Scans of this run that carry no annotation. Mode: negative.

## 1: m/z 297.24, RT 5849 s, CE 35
183.04: 38, 184.05: 6, 197.07: 4, 225.33: 6, 227.13: 2, 233.17: 5, 234.52: 2, 239.23: 3, 240.46: 3, 253.27: 100, 261.67: 5, 279.24: 66, 297.24: 4

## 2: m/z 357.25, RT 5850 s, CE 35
171.08: 3, 187.14: 3, 201.00: 3, 213.18: 3, 215.12: 6, 217.22: 3, 229.11: 5, 243.09: 5, 245.23: 3, 257.30: 3, 263.32: 7, 269.15: 2, 271.25: 4, 285.22: 6, 288.96: 2, 297.09: 8, 299.29: 5, 301.48: 3, 313.21: 3, 315.26: 4, 323.26: 7, 325.19: 2, 339.32: 100, 341.23: 26

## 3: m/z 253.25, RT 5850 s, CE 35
97.11: 2, 134.99: 6, 162.92: 4, 169.26: 3, 183.15: 4, 185.16: 15, 191.28: 5, 195.15: 11, 197.14: 28, 209.17: 36, 223.26: 8, 225.22: 61, 235.01: 100, 236.13: 3, 237.23: 84

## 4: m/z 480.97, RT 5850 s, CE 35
169.03: 17, 213.33: 15, 219.13: 6, 225.21: 13, 227.07: 7, 229.01: 7, 230.96: 16, 232.05: 7, 268.89: 17, 281.14: 49, 283.00: 15, 323.01: 7, 330.98: 9, 387.26: 8, 393.45: 8, 410.19: 10, 413.03: 7, 419.58: 12, 421.38: 17, 423.37: 7, 434.98: 68, 435.85: 9, 437.36: 55, 448.21: 20, 449.53: 35, 462.67: 54, 463.44: 100, 464.33: 12

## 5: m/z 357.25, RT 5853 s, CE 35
170.96: 3, 185.09: 4, 187.07: 6, 201.15: 7, 213.22: 3, 215.14: 6, 229.23: 4, 245.26: 2, 257.20: 3, 263.33: 6, 271.33: 5, 285.23: 9, 297.41: 5, 299.23: 4, 313.31: 5, 315.30: 6, 321.31: 2, 323.28: 4, 328.66: 2, 338.35: 9, 339.29: 100, 340.01: 4, 341.28: 24

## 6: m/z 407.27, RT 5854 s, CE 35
389.34: 27, 390.35: 100

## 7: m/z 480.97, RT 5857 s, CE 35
169.01: 5, 194.95: 12, 212.94: 18, 218.86: 10, 229.12: 15, 230.92: 10, 233.09: 11, 241.11: 6, 265.19: 7, 281.02: 42, 295.32: 5, 307.64: 6, 331.11: 32, 339.30: 6, 347.27: 6, 389.51: 6, 401.52: 17, 409.57: 5, 419.70: 8, 423.48: 8, 435.00: 9, 437.45: 7, 448.41: 12, 449.24: 29, 462.53: 24, 463.26: 100, 464.77: 8, 481.21: 11

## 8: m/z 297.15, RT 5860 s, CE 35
182.96: 24, 184.11: 9, 197.20: 3, 198.16: 5, 225.12: 10, 233.34: 3, 253.27: 100, 253.97: 2, 261.82: 2, 279.26: 47, 281.20: 3, 297.22: 5

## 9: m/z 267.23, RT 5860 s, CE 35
167.12: 2, 211.16: 3, 223.24: 7, 225.29: 3, 239.22: 5, 249.32: 100

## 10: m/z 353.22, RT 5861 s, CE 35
225.28: 2, 259.23: 17, 285.31: 4, 309.34: 6, 326.37: 2, 335.30: 100, 336.36: 5, 337.39: 20

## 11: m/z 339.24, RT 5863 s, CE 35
128.89: 3, 170.06: 8, 182.97: 98, 183.98: 16, 197.11: 9, 198.19: 2, 211.10: 3, 225.07: 7, 226.10: 2, 239.06: 4, 253.13: 3, 271.34: 11, 275.21: 6, 277.14: 3, 281.19: 3, 282.16: 2, 295.26: 10, 311.31: 11, 321.31: 100, 323.40: 14, 339.33: 5

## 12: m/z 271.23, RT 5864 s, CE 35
76.96: 4, 92.86: 7, 132.84: 4, 141.22: 2, 179.12: 6, 181.26: 3, 196.88: 6, 208.53: 5, 211.23: 6, 225.31: 66, 226.54: 2, 227.24: 44, 227.92: 9, 235.32: 20, 238.88: 9, 253.18: 100, 255.12: 25

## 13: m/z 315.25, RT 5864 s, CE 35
137.04: 2, 234.90: 3, 253.34: 100, 257.29: 4, 269.14: 4, 271.11: 10, 272.12: 3, 279.35: 3, 296.73: 5, 297.36: 81, 299.12: 3

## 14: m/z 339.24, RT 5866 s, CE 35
169.87: 4, 183.09: 100, 184.15: 13, 197.05: 11, 197.74: 4, 225.25: 3, 239.09: 5, 245.36: 4, 253.07: 4, 268.42: 2, 271.28: 7, 275.31: 6, 276.26: 2, 285.23: 2, 295.17: 10, 297.31: 3, 311.17: 7, 321.30: 96, 322.09: 3, 323.35: 14, 324.50: 2, 339.31: 5

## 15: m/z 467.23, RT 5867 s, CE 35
449.29: 100, 450.36: 28, 451.45: 4

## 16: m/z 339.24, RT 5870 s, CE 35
169.99: 7, 182.99: 59, 184.07: 13, 197.07: 9, 211.98: 3, 239.17: 5, 253.02: 2, 271.29: 3, 275.38: 5, 276.49: 3, 277.39: 4, 285.11: 2, 295.15: 10, 307.16: 3, 311.23: 4, 321.28: 100, 323.37: 15, 339.27: 7

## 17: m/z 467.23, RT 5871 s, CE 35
423.22: 3, 449.31: 100, 450.40: 34, 451.40: 4

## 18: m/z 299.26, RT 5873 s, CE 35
143.08: 4, 171.14: 3, 184.94: 6, 199.33: 12, 213.05: 2, 225.21: 11, 227.26: 5, 237.03: 4, 239.30: 4, 253.35: 60, 254.35: 32, 255.34: 24, 263.25: 17, 263.94: 3, 267.19: 3, 279.24: 4, 281.15: 100, 283.19: 9

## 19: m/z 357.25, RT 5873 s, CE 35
171.12: 4, 185.12: 2, 187.21: 3, 198.90: 3, 201.19: 3, 215.17: 2, 263.48: 4, 285.33: 9, 297.31: 4, 310.19: 3, 323.34: 8, 339.25: 100, 341.34: 18

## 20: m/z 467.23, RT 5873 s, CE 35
212.84: 3, 423.32: 2, 449.30: 100, 450.44: 30, 451.46: 2

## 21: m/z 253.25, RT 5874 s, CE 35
95.05: 4, 112.95: 4, 140.97: 3, 155.26: 2, 181.53: 3, 184.24: 3, 184.92: 5, 194.76: 6, 207.14: 2, 209.46: 30, 211.10: 3, 217.04: 4, 223.28: 5, 224.02: 3, 225.30: 65, 227.14: 3, 231.27: 5, 233.12: 7, 235.24: 55, 237.22: 100, 251.07: 2

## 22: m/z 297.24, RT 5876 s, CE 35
182.95: 48, 184.05: 11, 196.93: 4, 225.34: 6, 233.13: 4, 239.11: 2, 253.30: 100, 261.88: 3, 279.23: 64, 282.26: 2, 297.21: 5

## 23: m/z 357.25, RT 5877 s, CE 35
170.90: 2, 185.27: 3, 187.11: 3, 201.02: 2, 215.03: 2, 263.29: 4, 283.25: 2, 285.35: 3, 297.17: 2, 299.47: 2, 313.22: 7, 323.31: 3, 339.33: 100, 341.26: 25

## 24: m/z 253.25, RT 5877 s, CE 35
137.04: 5, 139.16: 5, 155.08: 10, 159.40: 4, 169.17: 3, 170.25: 5, 185.06: 7, 193.02: 8, 195.05: 12, 207.00: 8, 209.32: 21, 209.94: 2, 216.98: 6, 223.08: 3, 225.29: 45, 233.30: 4, 235.18: 54, 237.29: 100, 253.07: 16

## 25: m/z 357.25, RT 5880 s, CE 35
187.03: 4, 199.13: 4, 201.17: 5, 215.08: 5, 229.24: 4, 243.25: 2, 263.36: 3, 285.32: 6, 295.38: 3, 323.27: 7, 339.33: 100, 341.28: 20

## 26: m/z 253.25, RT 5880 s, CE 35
96.97: 6, 113.06: 4, 118.85: 4, 140.98: 9, 156.91: 3, 167.08: 6, 169.30: 8, 177.33: 2, 181.43: 3, 183.12: 4, 191.14: 3, 195.35: 8, 197.40: 8, 209.18: 37, 210.04: 3, 211.07: 5, 214.83: 2, 217.01: 12, 217.79: 4, 224.17: 4, 225.20: 70, 235.09: 59, 235.95: 9, 237.33: 100

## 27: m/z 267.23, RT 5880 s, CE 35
211.28: 7, 223.15: 4, 225.17: 4, 239.36: 5, 249.21: 100

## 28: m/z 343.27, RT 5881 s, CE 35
263.24: 5, 285.57: 2, 297.25: 3, 298.70: 4, 299.42: 3, 307.23: 3, 311.33: 7, 325.28: 100, 326.13: 4, 327.18: 3

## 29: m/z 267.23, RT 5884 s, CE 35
223.25: 9, 225.26: 6, 239.08: 3, 249.28: 100

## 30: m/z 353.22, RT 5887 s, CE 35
183.16: 4, 237.23: 2, 239.16: 2, 259.23: 12, 277.35: 5, 283.14: 2, 285.37: 7, 293.42: 5, 307.43: 6, 309.25: 3, 310.10: 2, 311.26: 3, 317.33: 2, 325.06: 3, 335.25: 100, 336.56: 4, 337.34: 18, 353.09: 4

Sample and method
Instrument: LTQ-FT (Thermo Fisher Scientific)
This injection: blank injection
Title: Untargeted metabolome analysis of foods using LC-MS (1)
